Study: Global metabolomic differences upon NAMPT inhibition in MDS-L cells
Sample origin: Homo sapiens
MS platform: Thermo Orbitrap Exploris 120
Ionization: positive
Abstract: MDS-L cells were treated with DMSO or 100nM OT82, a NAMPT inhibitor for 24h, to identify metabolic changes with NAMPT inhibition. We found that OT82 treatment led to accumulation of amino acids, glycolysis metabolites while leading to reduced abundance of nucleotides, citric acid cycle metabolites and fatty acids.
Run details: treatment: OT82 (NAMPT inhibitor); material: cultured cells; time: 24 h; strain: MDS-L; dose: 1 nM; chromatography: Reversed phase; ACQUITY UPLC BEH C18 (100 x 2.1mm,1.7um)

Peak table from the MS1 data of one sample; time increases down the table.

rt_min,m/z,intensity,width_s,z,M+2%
1.33,78.500,4.6e4,1,-,-
1.34,273.891,6.3e4,2,-,-
1.34,174.977,4.1e4,38,-,-
1.34,187.959,3.7e4,8,-,-
1.34,142.991,3.1e4,36,-,-
1.34,90.005,1.0e5,19,-,-
1.34,178.991,6.6e4,54,-,-
1.34,153.959,3.4e4,25,-,-
1.34,83.038,7.7e4,13,-,-
1.34,129.979,5.9e4,35,-,-
1.34,102.509,4.9e4,27,-,-
1.34,305.899,4.0e4,28,-,-
1.34,371.101,3.4e4,22,-,-
1.35,297.082,1.3e5,48,-,-
1.35,98.016,6.0e4,1,-,-
1.35,148.019,5.6e4,38,-,-
1.35,145.954,4.2e4,12,-,-
1.35,99.056,3.8e4,18,-,-
1.35,339.860,2.9e4,3,-,-
1.35,100.014,1.6e5,3,-,-
1.35,140.962,5.6e4,37,-,-
1.35,99.081,3.1e4,43,-,-
1.36,139.963,2.0e5,46,-,-
1.36,284.834,3.2e4,21,-,-
1.36,142.959,7.2e4,33,-,-
1.36,183.986,6.9e4,38,-,-
1.36,112.520,5.1e4,4,-,-
1.36,106.520,4.6e4,6,-,-
1.36,173.081,3.4e4,3,-,-
1.36,95.044,3.2e4,11,-,-
1.36,331.916,2.9e4,15,-,-
1.37,68.993,4.3e5,6,-,-
1.37,198.001,3.8e4,42,-,-
1.37,201.972,3.4e4,28,-,-
1.37,311.453,3.1e4,8,-,-
1.38,119.029,7.9e4,4,-,-
1.38,87.044,4.3e4,35,-,-
1.38,87.506,4.0e4,3,-,-
1.38,119.517,2.9e4,11,-,-
1.38,107.020,1.4e5,39,-,-
